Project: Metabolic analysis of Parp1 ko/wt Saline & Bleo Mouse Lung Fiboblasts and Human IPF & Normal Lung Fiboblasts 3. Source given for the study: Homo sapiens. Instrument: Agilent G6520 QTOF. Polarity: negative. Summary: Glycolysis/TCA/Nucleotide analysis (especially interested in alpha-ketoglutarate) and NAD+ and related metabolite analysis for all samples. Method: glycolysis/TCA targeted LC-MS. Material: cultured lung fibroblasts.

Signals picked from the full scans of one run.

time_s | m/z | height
1061 | 426.788 | 1.1e3
1061 | 236.021 | 9.2e2
1062 | 466.808 | 2.5e3
1062 | 354.856 | 8.3e2
1063 | 175.946 | 2.1e3
1063 | 214.933 | 1.6e3
1063 | 504.763 | 1.4e3
1063 | 350.832 | 1.3e3
1063 | 984.003 | 1.1e3
1063 | 428.792 | 1.0e3
1063 | 410.811 | 8.1e2
1064 | 170.901 | 3.2e3
1064 | 194.901 | 1.3e3
1064 | 408.800 | 7.6e2
1065 | 172.899 | 1.3e3
1066 | 176.980 | 1.7e3
1066 | 346.803 | 7.9e2
1067 | 435.116 | 2.8e3
1067 | 193.052 | 1.0e3
1068 | 284.269 | 1.1e3
1068 | 286.910 | 1.1e3
1069 | 588.073 | 2.4e3
1069 | 731.101 | 1.0e3
1069 | 143.106 | 9.8e2
1069 | 904.987 | 9.3e2
1069 | 177.039 | 7.9e2
1070 | 604.066 | 2.4e3
1070 | 867.028 | 1.3e3
1070 | 828.992 | 8.6e2
1071 | 991.884 | 2.4e3
1071 | 992.088 | 1.4e3
1071 | 991.295 | 1.4e3
1071 | 991.081 | 1.0e3
1071 | 284.267 | 9.0e2
1071 | 920.959 | 8.9e2
1072 | 991.684 | 2.9e3
1072 | 991.286 | 2.1e3
1072 | 304.062 | 1.8e3
1072 | 136.935 | 1.8e3
1072 | 883.005 | 1.6e3
1072 | 826.235 | 1.2e3
1072 | 826.402 | 1.1e3
1072 | 324.043 | 1.1e3
1072 | 999.473 | 9.0e2
1072 | 285.096 | 8.7e2
1072 | 325.028 | 8.6e2
1073 | 769.056 | 3.3e3
1073 | 991.483 | 3.0e3
1073 | 807.993 | 2.0e3
1073 | 822.988 | 1.6e3
1073 | 826.066 | 1.6e3
1073 | 844.970 | 1.2e3
1073 | 992.272 | 1.2e3
1073 | 171.136 | 1.1e3
1073 | 306.570 | 8.3e2
1074 | 272.087 | 3.2e3
1074 | 959.982 | 1.9e3
1074 | 307.077 | 1.7e3
1074 | 573.287 | 1.0e3
1074 | 338.046 | 1.0e3
1074 | 559.270 | 9.6e2
1074 | 791.036 | 8.4e2
1074 | 192.900 | 8.0e2
1074 | 824.982 | 7.7e2
1074 | 999.063 | 7.6e2
1075 | 587.305 | 2.0e3
1075 | 176.044 | 1.1e3
1075 | 115.075 | 1.0e3
1075 | 690.052 | 9.6e2
1076 | 725.010 | 3.1e3
1076 | 194.905 | 1.7e3
1076 | 655.108 | 1.5e3
1076 | 693.057 | 8.9e2
1076 | 710.033 | 7.9e2
1077 | 860.944 | 9.0e2
1078 | 135.894 | 1.4e3
1078 | 212.907 | 8.8e2
1078 | 588.306 | 7.8e2
1078 | 782.968 | 7.8e2
1080 | 116.968 | 1.4e3
1080 | 325.022 | 8.5e2
1080 | 344.031 | 8.2e2
1081 | 116.927 | 9.4e2
1081 | 248.043 | 8.9e2
1082 | 1042.040 | 1.7e3
1082 | 227.200 | 1.3e3
1082 | 192.898 | 7.9e2
1083 | 908.051 | 2.2e3
1083 | 261.059 | 1.9e3
1083 | 984.001 | 1.4e3
1083 | 136.932 | 1.3e3
1083 | 982.280 | 1.3e3
1083 | 856.985 | 1.0e3
1083 | 121.031 | 8.1e2
1083 | 989.007 | 8.1e2
1083 | 940.001 | 7.9e2
1084 | 208.934 | 3.0e3
1084 | 420.007 | 1.6e3
1084 | 475.934 | 8.5e2
1084 | 176.042 | 8.3e2
